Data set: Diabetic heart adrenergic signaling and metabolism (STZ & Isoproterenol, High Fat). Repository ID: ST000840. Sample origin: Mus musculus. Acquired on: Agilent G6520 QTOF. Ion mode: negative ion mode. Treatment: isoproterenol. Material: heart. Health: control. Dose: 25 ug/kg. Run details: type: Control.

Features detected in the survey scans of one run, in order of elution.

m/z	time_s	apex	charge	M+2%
309.264	388	1.1e3	-	-
845.520	389	2.1e3	-	-
146.009	389	1.0e3	-	-
329.237	389	9.5e2	-	-
764.530	389	8.3e2	1	-
912.596	389	8.0e2	-	-
331.252	389	7.9e2	-	-
171.127	391	1.0e3	-	-
823.545	391	9.3e2	-	-
762.518	391	8.2e2	-	-
874.466	391	8.0e2	-	-
877.567	392	1.2e3	-	-
842.937	392	9.4e2	-	-
343.113	393	2.1e3	1	-
870.556	393	1.8e3	1	-
243.036	393	1.4e3	-	-
222.092	393	8.3e2	-	-
876.534	394	1.3e3	-	-
378.074	394	9.8e2	-	-
780.523	395	2.0e3	-	-
761.531	395	1.5e3	-	-
876.516	395	9.9e2	-	-
825.514	396	3.2e3	-	-
735.437	396	1.0e3	-	-
798.512	396	9.7e2	-	-
294.057	396	9.4e2	-	-
211.076	397	2.5e3	-	-
753.446	397	1.0e3	-	-
94.920	397	8.0e2	-	-
812.509	398	1.7e3	-	-
727.433	398	1.0e3	-	-
727.515	398	9.9e2	-	-
875.559	398	8.2e2	-	-
722.469	399	1.8e3	-	-
208.057	399	1.2e3	-	-
125.008	399	8.0e2	-	-
729.466	399	8.0e2	-	-
797.507	400	1.8e3	-	-
847.576	400	8.6e2	-	-
331.250	400	8.0e2	-	-
271.091	401	1.2e3	-	-
318.086	401	9.8e2	-	-
813.513	401	9.0e2	-	-
777.513	401	8.1e2	-	-
721.466	402	3.2e3	-	-
682.569	402	8.8e2	-	-
750.501	403	3.2e3	-	-
845.531	403	2.4e3	-	-
137.017	403	1.2e3	-	-
871.567	403	7.9e2	1	-
171.097	404	2.1e3	-	-
806.526	405	1.4e3	-	-
781.523	409	9.3e2	-	-
248.961	409	8.2e2	-	-
292.060	410	2.8e3	-	-
854.527	410	1.3e3	-	-
465.141	410	1.2e3	-	-
723.478	410	9.8e2	-	-
391.272	410	9.6e2	-	-
909.530	410	7.8e2	-	-
285.087	411	2.9e3	-	-
309.209	411	2.0e3	-	-
876.553	411	1.3e3	1	-
247.032	411	8.7e2	-	-
341.161	411	8.0e2	-	-
303.222	412	1.0e3	-	-
328.219	412	7.9e2	-	-
289.050	414	8.2e2	-	-
695.440	415	9.5e2	-	-
711.921	415	8.1e2	-	-
170.998	416	2.4e3	-	-
208.019	416	9.7e2	-	-
829.517	416	8.6e2	-	-
727.484	416	8.5e2	-	-
198.066	416	8.1e2	-	-
846.575	417	2.1e3	-	-
318.082	417	1.3e3	-	-
258.906	417	8.4e2	-	-
827.523	418	2.4e3	-	-
294.057	418	1.1e3	-	-
874.556	419	1.2e3	-	-
761.527	419	9.7e2	-	-
289.043	420	7.7e2	-	-
845.546	421	3.3e3	-	-
855.525	421	1.1e3	-	-
888.586	421	7.8e2	-	-
318.088	422	1.1e3	-	-
958.203	422	8.2e2	-	-
309.262	423	1.1e3	-	-
247.034	423	9.2e2	-	-
828.528	424	2.0e3	-	-
359.103	424	1.1e3	-	-
328.224	424	9.2e2	-	-
129.085	425	1.3e3	-	-
303.218	425	1.2e3	-	-
316.103	426	2.2e3	-	-
853.549	426	1.9e3	-	-
645.281	426	8.8e2	1	-
699.465	427	9.1e2	-	-
247.030	427	8.2e2	-	-
877.548	427	7.8e2	-	-
853.544	428	1.9e3	-	-
256.083	428	1.3e3	-	-
282.242	428	1.1e3	-	-
744.503	429	9.5e2	-	-
407.140	430	1.2e3	-	-
730.459	430	1.1e3	1	-
145.079	431	3.3e3	-	-
698.464	431	2.5e3	-	-
757.524	431	1.6e3	-	-
643.268	431	1.6e3	1	-
825.524	431	1.3e3	-	-
763.509	431	1.0e3	-	-
253.204	431	9.7e2	-	-
200.119	431	7.6e2	-	-
181.061	432	2.2e3	-	-
762.481	432	2.0e3	-	-
208.058	432	1.0e3	-	-
163.031	433	8.9e2	-	-
854.518	434	2.5e3	-	-
879.566	434	1.5e3	-	-
318.084	434	1.1e3	-	-
129.082	435	9.2e2	-	-
359.100	435	8.4e2	-	-
744.513	435	7.6e2	-	-
789.508	436	1.9e3	-	-
271.089	436	1.5e3	-	-
202.039	436	1.4e3	-	-
887.590	436	1.2e3	-	-
693.425	436	1.1e3	-	-
329.239	436	1.0e3	-	-
208.061	436	1.0e3	-	-
880.541	437	2.1e3	-	-
671.446	437	2.0e3	-	-
855.515	437	1.4e3	-	-
772.498	437	1.4e3	-	-
782.538	437	1.2e3	-	-
726.482	437	9.6e2	-	-
211.070	438	2.1e3	-	-
806.525	438	9.9e2	-	-
769.518	439	1.3e3	-	-
465.136	439	9.8e2	-	-
878.561	440	3.2e3	-	-
173.084	440	2.0e3	-	-
238.015	440	1.8e3	-	-
407.142	440	1.2e3	1	-
672.449	440	8.3e2	-	-
697.459	441	3.6e3	-	-
139.977	441	1.4e3	-	-
329.235	441	1.2e3	-	-
600.215	442	1.4e3	-	-
479.158	442	1.0e3	-	-
756.525	443	2.6e3	-	-
146.018	443	9.4e2	-	-
832.481	443	7.7e2	-	-
825.537	444	1.3e3	-	-
677.223	444	1.2e3	1	-
599.209	445	2.5e3	-	-
814.516	445	1.1e3	-	-
723.471	446	1.6e3	1	-
764.502	446	8.3e2	-	-
849.563	447	1.0e3	-	-
771.491	448	3.7e3	-	-
176.036	448	1.5e3	-	-
855.530	449	1.2e3	-	-
847.581	449	1.0e3	-	-
829.531	449	9.1e2	-	-
744.505	449	7.8e2	-	-
777.524	451	1.2e3	-	-
892.555	451	8.6e2	-	-
331.252	451	8.0e2	-	-
289.045	452	9.7e2	-	-
391.272	453	9.1e2	-	-
253.206	454	1.1e3	-	-
171.127	454	8.3e2	-	-
289.048	454	8.3e2	-	-
803.530	454	7.9e2	-	-
699.473	455	1.1e3	-	-
247.031	455	9.9e2	-	-
271.087	456	1.4e3	-	-
196.067	456	1.1e3	-	-
177.035	456	7.8e2	-	-
841.529	457	1.5e3	-	-
620.576	457	1.3e3	-	-
157.079	457	1.0e3	-	-
597.283	458	1.6e3	-	-
465.130	458	9.2e2	-	-
202.040	458	8.3e2	-	-
822.544	459	1.6e3	-	-
853.554	459	1.3e3	-	-
258.910	459	1.1e3	-	-
881.542	459	8.1e2	-	-
282.240	462	1.4e3	-	-
796.513	462	1.2e3	-	-
284.255	462	1.1e3	-	-
699.467	462	8.3e2	-	-
847.583	463	1.0e3	-	-
171.125	463	8.0e2	-	-
800.525	464	1.8e3	-	-
856.518	465	1.3e3	-	-
202.044	465	7.7e2	-	-
716.498	466	1.1e3	-	-
599.213	467	2.3e3	-	-
483.099	467	1.5e3	-	-
596.504	467	1.2e3	-	-
738.478	467	8.1e2	-	-
165.046	468	1.9e3	-	-
835.497	468	1.6e3	-	-
537.489	468	1.3e3	-	-
801.525	468	1.2e3	-	-
227.190	468	1.1e3	-	-
682.567	468	1.0e3	-	-
122.961	468	1.0e3	-	-
802.533	469	1.7e3	-	-
309.210	469	1.5e3	-	-
116.956	469	1.1e3	-	-
861.513	470	2.0e3	-	-
303.220	470	1.2e3	-	-
142.045	470	1.1e3	-	-
823.549	470	1.0e3	-	-
805.537	470	8.7e2	-	-
258.909	471	1.1e3	-	-
331.253	471	1.0e3	-	-
247.031	471	9.2e2	-	-
847.589	471	9.0e2	-	-
120.033	472	1.4e3	-	-
329.238	472	1.3e3	-	-
571.269	472	1.1e3	-	-
248.965	472	8.6e2	-	-
289.045	473	1.1e3	-	-
805.532	473	1.0e3	-	-
164.027	473	9.8e2	-	-
208.060	473	9.6e2	-	-
115.070	474	3.8e3	-	-
536.486	474	2.9e3	-	-
146.019	474	8.4e2	-	-
780.516	474	8.2e2	-	-
134.053	475	1.5e3	-	-
172.949	476	2.1e3	-	-
846.580	476	2.0e3	-	-
832.487	476	1.1e3	-	-
136.001	476	1.1e3	-	-
738.484	476	9.9e2	-	-
855.541	476	9.1e2	-	-
806.532	477	8.4e2	-	-
441.116	478	3.4e3	-	-
172.090	478	1.6e3	-	-
154.939	478	1.5e3	-	-
699.463	478	8.8e2	-	-
862.528	478	7.9e2	-	-
840.519	479	1.5e3	-	-
831.481	479	1.0e3	-	-
764.501	479	7.8e2	-	-
827.537	480	1.4e3	-	-
171.094	480	1.1e3	-	-
658.552	480	1.0e3	-	-
909.521	480	8.5e2	-	-
780.524	481	8.1e2	-	-
777.533	482	1.5e3	-	-
284.256	483	8.3e2	-	-
886.522	483	8.0e2	-	-
777.528	484	1.5e3	-	-
575.463	484	9.1e2	-	-
120.032	484	8.9e2	-	-
841.517	484	7.9e2	-	-
656.553	485	2.3e3	1	-
539.121	485	1.2e3	-	-
247.037	485	1.1e3	-	-
772.498	485	1.1e3	-	-
208.059	485	8.8e2	-	-
147.042	486	1.4e3	-	-
878.566	486	1.1e3	-	-
152.037	486	9.1e2	-	-
855.547	487	9.2e2	-	-
141.009	488	1.5e3	-	-
442.120	488	1.3e3	-	-
856.529	488	1.1e3	-	-
802.541	489	1.2e3	-	-
237.080	489	1.1e3	-	-
684.575	489	9.8e2	1	-
574.461	490	2.5e3	1	-
282.240	490	1.1e3	-	-
841.531	490	9.1e2	-	-
804.532	491	2.0e3	-	-
176.037	491	1.4e3	-	-
853.568	492	9.3e2	-	-
637.184	492	9.2e2	-	-
277.205	493	1.9e3	-	-
329.235	493	1.1e3	-	-
673.467	493	8.1e2	-	-
649.439	495	9.0e2	-	-
328.949	496	2.1e3	-	-
824.548	496	1.2e3	-	-
208.063	496	1.1e3	-	-
475.944	496	1.1e3	-	-
330.953	496	1.1e3	-	-
743.516	497	2.6e3	1	-
285.095	497	2.0e3	1	-
635.187	497	1.3e3	-	-
116.957	497	1.0e3	-	-
778.534	497	9.5e2	-	-
846.591	498	1.3e3	-	-
564.977	499	3.4e3	1	21
965.970	499	1.7e3	1	-
433.959	499	1.6e3	-	-
580.951	499	1.5e3	-	-
711.950	499	1.2e3	-	-
799.523	499	8.6e2	-	-
184.089	500	1.6e3	-	-
917.565	500	1.0e3	-	-
915.554	500	1.0e3	1	-
236.083	500	9.2e2	-	-
907.557	501	2.4e3	1	-
598.477	501	1.3e3	1	-
236.081	501	1.2e3	-	-
410.113	502	2.4e3	1	-
180.025	502	2.0e3	-	-
411.975	502	8.5e2	-	-
830.967	502	8.5e2	-	-
817.000	502	8.3e2	-	-
940.011	503	1.4e3	-	-
932.557	503	8.9e2	-	-
689.986	503	8.1e2	-	-
421.211	504	2.5e3	-	-
934.008	504	8.1e2	-	-
600.475	504	7.7e2	-	-
871.510	505	3.3e3	1	-
558.970	505	2.3e3	-	-
815.001	505	1.9e3	-	-
408.134	505	1.4e3	-	-
145.982	505	1.0e3	-	-
897.525	505	9.5e2	-	-
391.273	505	9.2e2	-	-
401.932	505	9.2e2	-	-
390.157	505	9.1e2	-	-
796.011	505	8.3e2	-	-
899.531	506	2.6e3	-	-
761.510	506	2.4e3	-	-
808.989	506	1.7e3	1	49
237.081	506	1.6e3	-	-
931.554	506	1.5e3	-	-
774.040	506	1.5e3	-	-
211.073	506	1.0e3	-	-
912.562	506	8.4e2	-	-
929.541	507	1.1e3	-	-
285.093	508	1.5e3	-	-
1065.026	508	9.4e2	-	-
933.569	508	7.7e2	-	-
423.081	509	3.4e3	-	-
660.136	509	1.2e3	-	-
789.510	509	1.0e3	-	-
202.098	509	8.8e2	-	-
891.531	510	2.3e3	-	-
912.023	510	1.8e3	-	-
937.979	510	1.1e3	-	-
1044.039	510	9.5e2	-	-
422.085	510	9.5e2	-	-
901.537	510	9.2e2	-	-
341.072	511	1.2e3	-	-
699.455	511	1.0e3	1	45
789.008	512	1.1e3	-	-
991.923	512	8.1e2	-	-
900.534	513	1.4e3	-	-
256.225	513	1.0e3	-	-
192.053	513	9.9e2	-	-
1159.959	513	9.3e2	-	-
1037.032	513	8.2e2	1	-
787.012	514	2.5e3	-	-
204.057	514	1.5e3	-	-
834.496	514	8.5e2	-	-
867.541	516	1.4e3	-	-
929.546	516	8.4e2	-	-
146.016	516	7.9e2	-	-
1025.022	517	1.6e3	-	-
525.006	517	8.5e2	-	-
711.924	518	8.3e2	-	-
181.957	519	8.2e2	-	-
398.003	520	1.2e3	-	-
754.052	520	1.1e3	-	-
914.019	522	8.4e2	-	-
1064.584	524	1.2e3	-	-
1001.889	525	1.4e3	-	-
503.029	526	3.0e3	-	-
1128.088	526	2.0e3	1	-
375.025	527	2.6e3	-	-
1126.591	527	2.4e3	1	-
999.894	527	1.4e3	-	-
228.150	527	1.3e3	-	-
1073.080	527	1.2e3	-	-
1136.083	528	3.9e3	-	-
158.074	528	1.3e3	-	-
1190.084	528	1.2e3	-	-
130.080	528	8.8e2	-	-
128.021	529	2.7e3	-	-
172.089	529	1.4e3	-	-
285.091	529	7.8e2	-	-
1063.585	530	3.6e3	-	-
1062.088	530	3.5e3	1	53
1198.091	530	3.0e3	-	-
628.041	530	1.9e3	-	-
